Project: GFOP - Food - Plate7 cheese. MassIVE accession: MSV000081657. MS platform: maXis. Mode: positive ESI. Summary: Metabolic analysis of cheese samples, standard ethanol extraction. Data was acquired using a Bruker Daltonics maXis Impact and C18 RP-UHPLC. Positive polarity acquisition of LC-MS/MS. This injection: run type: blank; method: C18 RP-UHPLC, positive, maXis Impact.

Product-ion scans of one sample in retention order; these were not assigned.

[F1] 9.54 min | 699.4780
184.0742   4
447.3018   4
699.4776   100

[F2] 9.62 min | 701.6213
184.0724   14
355.2944   7
356.3016   5
384.3281   100
385.3313   30
386.3389   9
401.3530   51
402.3604   25
403.3619   6
665.5966   40
666.6097   29
698.4670   35
698.9758   20
699.4785   34
699.9826   17

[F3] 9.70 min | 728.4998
184.0734   6
728.4991   100

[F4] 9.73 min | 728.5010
184.0753   5
389.2493   4
728.5007   100

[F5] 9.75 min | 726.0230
117.0908   72
361.2816   100

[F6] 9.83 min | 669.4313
646.4296   12
646.9183   5
667.4082   11
669.4281   100

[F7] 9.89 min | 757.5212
184.0744   76
185.0824   4
186.1244   5
755.4520   9
757.5210   100

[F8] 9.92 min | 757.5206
117.0908   3
184.0727   40
447.2896   2
737.5037   3
755.4564   5
757.5197   100

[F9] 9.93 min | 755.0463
99.0802   13
117.0921   14
175.1288   16
184.0736   100
447.2911   15
505.3300   14
621.4171   15

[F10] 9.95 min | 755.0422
117.0891   12
175.1343   19
184.0724   100
389.2575   12
447.2948   31
505.3350   16

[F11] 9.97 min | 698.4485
87.0436   4
533.3369   5
675.4484   4
676.4550   3
698.4533   100

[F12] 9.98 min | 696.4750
87.0469   37
675.4529   100
675.9417   32

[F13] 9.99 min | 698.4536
675.4577   7
675.9545   4
676.4461   3
698.4542   100

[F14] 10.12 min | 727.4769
184.0742   5
704.4883   4
727.4724   100

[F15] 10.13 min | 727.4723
184.0747   6
337.2751   5
704.4673   3
704.9753   5
727.4728   100

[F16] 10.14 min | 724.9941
337.2745   81
704.4659   94
704.9722   100

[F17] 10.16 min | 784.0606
117.0921   3
125.0010   2
157.1162   2
184.0731   100
185.0798   3
186.1266   5
389.2553   3
447.2939   3
448.3007   4
603.5388   5
621.4263   3

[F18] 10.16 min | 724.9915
591.3820   92
704.9693   100

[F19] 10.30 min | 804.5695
115.0761   4
117.0894   10
125.0016   3
137.1113   3
157.1021   8
157.1237   5
175.1339   13
184.0740   100
185.0772   9
186.1208   6
215.1452   5
331.2072   3
389.2523   9
390.2520   3
447.2910   8
448.2959   9
505.3344   7
506.3458   3
561.3687   5
563.3784   8
564.3865   5
621.4174   12
622.4188   4
661.6184   4
679.4616   6
680.4641   5
737.5082   4
795.5439   5

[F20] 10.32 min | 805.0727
99.0798   4
117.0913   16
157.1049   4
157.1242   7
175.1319   9
184.0736   100
185.0760   9
186.1240   5
233.1732   5
313.2014   10
331.2112   6
371.2436   6
389.2510   24
447.2930   19
448.2961   5
505.3328   16
561.3609   5
563.3774   11
564.3797   5
619.4132   5
621.4266   18
622.4259   4
679.4703   11
680.4648   7
737.5061   14
738.5047   6
795.5432   10
796.5422   5

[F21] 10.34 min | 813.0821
184.0735   100
185.0763   4

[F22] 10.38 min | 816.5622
184.0734   100
185.0765   6
814.5455   2
815.0532   2
816.5638   12

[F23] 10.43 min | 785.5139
87.0463   2
104.1087   2
184.0735   100
185.0764   3
475.2838   2
533.3169   2
603.5340   5
605.5541   2
762.5108   2
763.0104   4
785.5150   84

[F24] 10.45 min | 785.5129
184.0730   64
185.0771   5
359.2035   2
417.2500   2
475.2926   2
533.3367   2
591.3693   2
603.5422   2
605.5491   2
649.4118   3
707.4589   3
762.5051   2
763.0147   4
765.4993   2
785.5151   100

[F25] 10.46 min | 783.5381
87.0466   6
184.0730   100
235.1612   7
475.2920   11
533.3301   9
707.4602   10
762.5156   7
763.0029   7
765.4875   6

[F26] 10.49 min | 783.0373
184.0731   100
200.1227   9
475.2827   9
762.5146   10
763.0163   10
763.5167   6

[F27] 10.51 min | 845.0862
157.1220   2
184.0733   10
186.1264   3
233.1756   2
389.2460   1
447.2895   2
448.3031   1
505.3367   2
563.3785   3
621.4185   1
843.5723   7
845.0844   100

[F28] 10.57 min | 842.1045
117.0922   35
175.1340   23
184.0731   100
244.1738   18
389.2493   23
447.2867   19
505.3343   20
563.3687   27
564.3743   17
621.4224   23
737.5022   18
779.6218   25
795.5527   17
838.6919   22

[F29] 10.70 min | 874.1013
175.1348   2
563.3785   3
573.4895   4
575.5073   5
576.5089   3
597.4941   6
619.4731   3
621.4207   2
870.7680   5
872.5921   10
874.1054   100

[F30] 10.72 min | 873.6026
99.0816   2
175.1332   1
184.0773   3
186.1255   2
389.2511   1
447.3074   1
505.3340   2
563.3819   2
571.4752   1
573.4940   3
575.5162   2
576.5043   2
597.4912   3
621.4144   1
621.4905   2
679.4495   1
737.5036   1
795.5418   2
853.5873   1
869.7542   1
870.7713   2
871.7577   1
873.6028   100

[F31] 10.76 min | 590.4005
587.5472   7
588.5327   5
590.3992   100

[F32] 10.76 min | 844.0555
87.0442   2
157.1231   2
184.0744   5
200.1227   2
417.2523   2
475.2892   2
533.3287   2
591.3254   2
591.3771   5
649.4191   2
650.4147   2
757.0151   2
765.4945   3
821.0590   3
823.5381   2
844.0562   100

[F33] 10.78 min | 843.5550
87.0440   1
99.0812   1
117.0918   2
171.1012   1
184.0757   4
200.1186   2
203.1268   2
417.2515   2
475.2785   2
533.3273   3
591.3690   4
649.4092   2
707.4489   3
765.4960   2
766.4937   1
820.5507   2
821.0623   2
823.5404   2
841.0806   1
841.5790   2
843.5551   100

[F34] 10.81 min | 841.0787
87.0442   66
184.0717   59
475.2827   60
533.3328   100
591.3837   57
649.4197   72
765.5041   52
778.5969   47
820.5569   54
823.5516   58
838.6840   52

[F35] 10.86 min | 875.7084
184.0728   4
573.4987   4
575.5059   6
597.4868   6
598.4869   4
619.4671   4
872.5753   14
873.0762   21
873.4947   3
873.5989   100
874.1038   75
875.7111   95

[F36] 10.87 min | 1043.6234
597.4969   4
619.4641   2
871.7727   2
875.7108   100
876.7130   57
877.7170   20
878.7196   5
881.7610   3
882.7625   2
901.7319   3

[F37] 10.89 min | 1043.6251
619.4831   3
875.7115   100
876.7137   62
877.7184   23
878.7134   3
881.7675   2
901.7282   3

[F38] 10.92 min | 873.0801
81.0323   2
87.0469   4
99.0802   1
200.1213   2
417.2530   3
475.2930   3
533.3391   1
573.4870   2
575.5029   5
577.5229   1
591.3768   3
597.4905   4
598.4855   1
599.4966   2
619.4677   2
649.4075   2
650.4205   2
707.4547   3
765.4915   2
823.5388   2
869.7516   4
870.5947   2
870.7625   3
871.5703   2
873.0782   100

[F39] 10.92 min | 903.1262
175.1348   3
244.1635   3
331.2117   2
447.2969   2
563.3843   2
621.4225   3
737.5156   2
738.5038   2
795.5490   2
872.5824   3
873.5792   3
901.6149   14
903.1275   100

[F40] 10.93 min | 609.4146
327.3428   6
607.5285   10
609.4147   100

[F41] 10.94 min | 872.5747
87.0453   3
157.1247   2
200.1243   1
261.1775   1
359.1992   1
417.2434   2
475.2875   3
476.2925   1
533.3340   2
573.4913   2
575.5066   2
578.5217   1
591.3772   3
595.4564   1
597.4900   3
598.4820   1
600.5055   1
649.4212   2
707.4523   2
765.5032   2
823.5371   1
849.5835   2
850.0789   2
869.7585   2
870.0854   1
870.6089   1
870.7690   2
872.5773   100

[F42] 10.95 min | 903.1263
87.0457   1
99.0798   1
117.0895   1
157.1026   1
175.1349   3
186.1248   2
215.1469   1
233.1771   1
389.2503   2
447.2979   3
448.3004   1
505.3388   2
563.3813   1
621.4182   2
679.4625   2
737.5040   2
872.5779   2
873.0724   1
901.1606   1
901.5310   1
901.6111   7
903.1269   100

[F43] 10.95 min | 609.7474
310.3150   3
327.3365   3
400.2787   4
607.4604   4
609.7489   100

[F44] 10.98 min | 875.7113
597.4925   3
872.5768   96
873.0792   100
873.5818   60
874.0840   20
875.7086   39

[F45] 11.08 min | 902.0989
87.0431   3
200.1185   1
475.2901   2
533.3342   3
591.3750   2
649.4184   3
707.4476   1
881.5880   2
899.1439   2
902.0996   100

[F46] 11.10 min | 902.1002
87.0447   3
157.1276   1
200.1186   1
261.1675   1
417.2439   1
475.2946   2
533.3271   2
591.3770   2
592.3711   1
603.5347   1
649.4109   2
707.4553   2
765.4975   1
824.5204   1
878.5864   1
879.5887   1
881.5775   1
899.1249   2
899.6189   2
902.0992   100

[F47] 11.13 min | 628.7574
570.3285   7
628.7595   100

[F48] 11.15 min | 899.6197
157.1227   48
177.1172   51
200.1208   51
417.2484   58
475.2828   79
476.2972   40
533.3458   55
591.3671   100
599.4952   56
601.5179   38
649.4109   67
707.4531   72
765.4988   72
824.5410   31
878.5891   41
879.0854   34
879.5844   33
881.5799   40
896.7704   38
899.6212   49

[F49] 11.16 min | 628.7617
447.2960   3
628.7599   100

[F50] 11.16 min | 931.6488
80.9481   3
99.0816   2
117.0905   2
186.1243   2
233.1710   1
591.5355   2
597.4867   3
621.4335   2
737.5172   1
853.5979   1
869.7614   2
870.7647   3
875.7128   17
876.7125   8
877.7202   2
927.7319   2
928.7535   2
931.6427   100

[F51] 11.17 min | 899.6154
87.0422   50
117.0945   46
359.2027   51
417.2477   71
475.2886   52
533.3233   100
578.5219   51
591.3728   53
599.5065   47
765.5068   60
823.5453   60
878.5861   45
879.0970   52
881.5711   48
895.7684   67
896.7747   63
